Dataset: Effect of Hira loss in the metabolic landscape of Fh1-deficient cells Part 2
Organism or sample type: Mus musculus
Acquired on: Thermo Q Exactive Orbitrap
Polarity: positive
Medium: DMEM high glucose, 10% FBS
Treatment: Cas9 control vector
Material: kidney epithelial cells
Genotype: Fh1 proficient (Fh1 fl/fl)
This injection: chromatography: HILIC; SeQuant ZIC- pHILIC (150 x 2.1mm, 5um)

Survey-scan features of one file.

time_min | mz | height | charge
8.10 | 502.051 | 1.7e5 | -
8.12 | 710.070 | 7.1e5 | -
8.14 | 551.061 | 9.3e5 | -
8.14 | 445.054 | 3.6e5 | -
8.14 | 723.051 | 2.7e5 | -
8.14 | 417.555 | 2.1e5 | -
8.14 | 875.072 | 2.1e5 | -
8.14 | 473.553 | 1.8e5 | -
8.14 | 498.057 | 1.8e5 | -
8.14 | 557.052 | 1.5e5 | -
8.14 | 392.051 | 1.4e5 | -
8.14 | 364.552 | 1.3e5 | -
8.16 | 550.063 | 6.9e5 | -
8.16 | 283.049 | 6.6e5 | -
8.16 | 611.054 | 2.7e5 | -
8.16 | 419.552 | 2.4e5 | -
8.16 | 507.045 | 1.2e5 | -
8.19 | 503.051 | 1.3e6 | -
8.19 | 177.043 | 7.6e5 | -
8.19 | 450.048 | 7.2e5 | -
8.19 | 603.066 | 5.4e5 | -
8.19 | 79.007 | 4.0e5 | -
8.19 | 664.057 | 3.3e5 | -
8.19 | 79.006 | 2.7e5 | -
8.19 | 289.041 | 2.2e5 | -
8.19 | 713.565 | 1.8e5 | -
8.19 | 232.043 | 1.5e5 | -
8.19 | 365.550 | 1.4e5 | -
8.19 | 654.071 | 1.4e5 | -
8.19 | 394.048 | 1.3e5 | -
8.19 | 366.549 | 1.2e5 | -
8.21 | 79.229 | 5.4e5 | -
8.21 | 389.056 | 4.4e5 | -
8.21 | 656.069 | 4.2e5 | 1
8.21 | 505.048 | 4.2e5 | -
8.21 | 79.451 | 4.1e5 | -
8.21 | 397.045 | 2.1e5 | -
8.21 | 79.673 | 1.9e5 | -
8.21 | 78.785 | 1.7e5 | -
8.21 | 552.559 | 1.5e5 | -
8.21 | 871.078 | 1.2e5 | -
8.21 | 230.046 | 1.2e5 | -
8.21 | 548.066 | 1.1e5 | -
8.23 | 553.058 | 1.3e6 | -
8.23 | 554.057 | 1.3e6 | 1
8.23 | 607.060 | 1.1e6 | 1
8.23 | 342.044 | 1.1e6 | -
8.23 | 285.046 | 1.1e6 | -
8.23 | 391.053 | 1.1e6 | -
8.23 | 442.059 | 1.1e6 | -
8.23 | 393.050 | 1.0e6 | -
8.23 | 721.054 | 1.0e6 | -
8.23 | 658.066 | 7.7e5 | 1
8.23 | 179.040 | 7.3e5 | -
8.23 | 662.060 | 5.8e5 | -
8.23 | 447.051 | 2.8e5 | -
8.23 | 79.449 | 2.6e5 | -
8.23 | 472.555 | 2.3e5 | -
8.23 | 418.553 | 2.2e5 | -
8.23 | 872.077 | 2.1e5 | -
8.23 | 339.048 | 2.0e5 | -
8.23 | 873.074 | 2.0e5 | -
8.23 | 549.064 | 1.8e5 | -
8.23 | 553.557 | 1.7e5 | -
8.23 | 714.564 | 1.6e5 | -
8.23 | 876.070 | 1.5e5 | 1
8.23 | 443.057 | 1.4e5 | -
8.23 | 712.566 | 1.3e5 | -
8.23 | 79.671 | 1.3e5 | -
8.25 | 605.063 | 1.0e6 | 1
8.25 | 495.063 | 9.5e5 | -
8.25 | 287.044 | 7.3e5 | -
8.25 | 395.047 | 5.3e5 | -
8.25 | 874.072 | 3.0e5 | -
8.25 | 452.045 | 2.8e5 | -
8.25 | 500.053 | 2.2e5 | -
8.25 | 471.558 | 2.1e5 | -
8.25 | 449.048 | 1.6e5 | -
8.25 | 601.069 | 1.6e5 | -
8.25 | 558.051 | 1.3e5 | -
8.25 | 525.559 | 1.2e5 | -
8.29 | 129.055 | 1.3e6 | -
8.29 | 165.076 | 1.1e6 | 1
8.29 | 147.065 | 8.5e5 | 1
8.29 | 111.044 | 5.6e5 | -
8.29 | 83.049 | 1.4e5 | -
8.29 | 99.044 | 1.4e5 | -
8.29 | 206.102 | 1.3e5 | -
8.31 | 118.086 | 7.6e5 | -
8.31 | 200.113 | 5.1e5 | -
8.31 | 188.091 | 2.2e5 | -
8.31 | 202.082 | 1.8e5 | -
8.31 | 274.092 | 1.7e5 | -
8.31 | 234.108 | 1.2e5 | -
8.33 | 373.151 | 3.6e5 | -
8.33 | 364.117 | 3.0e5 | -
8.33 | 390.177 | 2.6e5 | -
8.33 | 243.109 | 2.4e5 | -
8.33 | 177.087 | 1.9e5 | -
8.33 | 144.065 | 1.5e5 | -
8.33 | 343.234 | 1.3e5 | -
8.35 | 395.133 | 4.2e5 | -
8.35 | 246.095 | 3.5e5 | -
8.35 | 387.147 | 3.0e5 | -
8.35 | 183.043 | 2.8e5 | -
8.35 | 347.170 | 2.4e5 | -
8.35 | 261.144 | 2.0e5 | -
8.35 | 134.081 | 1.8e5 | -
8.35 | 156.102 | 1.6e5 | -
8.35 | 394.136 | 1.2e5 | -
8.38 | 116.071 | 9.9e5 | -
8.38 | 147.022 | 7.7e5 | -
8.38 | 212.010 | 1.9e5 | -
8.38 | 256.165 | 1.7e5 | -
8.38 | 215.102 | 1.2e5 | -
8.38 | 198.185 | 1.2e5 | -
8.40 | 151.053 | 1.0e6 | 1
8.40 | 131.081 | 6.8e5 | -
8.40 | 198.089 | 6.2e5 | -
8.40 | 416.156 | 6.2e5 | 1
8.40 | 332.999 | 3.1e5 | -
8.40 | 212.066 | 2.4e5 | -
8.40 | 606.220 | 1.3e5 | -
8.42 | 403.232 | 1.1e6 | -
8.42 | 400.244 | 6.3e5 | -
8.42 | 298.096 | 4.7e5 | -
8.42 | 383.217 | 4.4e5 | -
8.42 | 170.092 | 2.6e5 | -
8.44 | 88.076 | 5.6e5 | -
8.44 | 257.149 | 4.0e5 | 1
8.44 | 313.175 | 3.9e5 | -
8.44 | 111.117 | 3.6e5 | -
8.44 | 332.005 | 3.1e5 | -
8.44 | 344.034 | 2.4e5 | -
8.44 | 365.207 | 2.2e5 | -
8.44 | 212.178 | 1.8e5 | -
8.44 | 129.102 | 1.7e5 | -
8.44 | 212.131 | 1.4e5 | -
8.44 | 102.055 | 1.3e5 | -
8.44 | 417.209 | 1.2e5 | -
8.46 | 148.097 | 1.1e6 | -
8.46 | 197.090 | 9.7e5 | 1
8.46 | 98.984 | 6.0e5 | -
8.46 | 130.086 | 4.6e5 | -
8.46 | 188.035 | 4.1e5 | -
8.46 | 149.023 | 3.6e5 | -
8.46 | 149.027 | 3.3e5 | -
8.46 | 212.063 | 2.5e5 | -
8.46 | 157.097 | 2.4e5 | -
8.46 | 191.058 | 1.7e5 | -
8.46 | 191.128 | 1.2e5 | -
8.48 | 79.021 | 8.6e5 | -
8.48 | 230.113 | 3.6e5 | -
8.48 | 377.141 | 3.0e5 | -
8.48 | 112.076 | 2.7e5 | -
8.48 | 249.108 | 2.6e5 | -
8.48 | 176.105 | 1.2e5 | -
8.52 | 118.069 | 5.9e5 | 1
8.52 | 274.187 | 5.0e5 | 1
8.52 | 386.195 | 2.9e5 | -
8.52 | 99.055 | 2.1e5 | -
8.52 | 100.039 | 1.8e5 | -
8.54 | 212.124 | 2.2e5 | -
8.54 | 328.153 | 2.1e5 | -
8.54 | 118.063 | 1.1e5 | -
8.61 | 114.091 | 9.8e5 | -
8.61 | 328.011 | 9.2e5 | -
8.61 | 132.065 | 7.7e5 | 1
8.61 | 158.081 | 2.3e5 | -
8.61 | 186.124 | 2.0e5 | -
8.61 | 503.123 | 1.7e5 | -
8.61 | 172.097 | 1.6e5 | -
8.61 | 277.199 | 1.2e5 | -
8.63 | 204.087 | 6.9e5 | 1
8.63 | 241.154 | 6.0e5 | 1
8.63 | 141.113 | 5.9e5 | -
8.63 | 88.076 | 5.8e5 | -
8.63 | 163.071 | 1.5e5 | -
8.63 | 186.076 | 1.3e5 | -
8.65 | 202.107 | 1.2e5 | -
8.67 | 172.133 | 1.2e5 | -
8.69 | 276.196 | 4.5e5 | -
8.69 | 329.159 | 1.4e5 | -
8.69 | 405.172 | 1.4e5 | -
8.69 | 150.112 | 1.3e5 | -
8.71 | 316.162 | 2.2e5 | -
8.73 | 217.107 | 3.0e5 | -
8.73 | 457.269 | 1.6e5 | -
8.75 | 197.103 | 8.7e5 | 1
8.75 | 322.154 | 1.4e5 | -
8.75 | 502.180 | 1.3e5 | -
8.75 | 183.102 | 1.3e5 | -
8.75 | 139.050 | 1.2e5 | -
8.78 | 116.071 | 1.1e6 | 1
8.78 | 401.195 | 3.7e5 | -
8.78 | 279.159 | 3.1e5 | -
8.78 | 123.055 | 2.5e5 | -
8.78 | 226.080 | 1.2e5 | -
8.80 | 440.206 | 4.0e5 | 1
8.80 | 212.127 | 3.8e5 | -
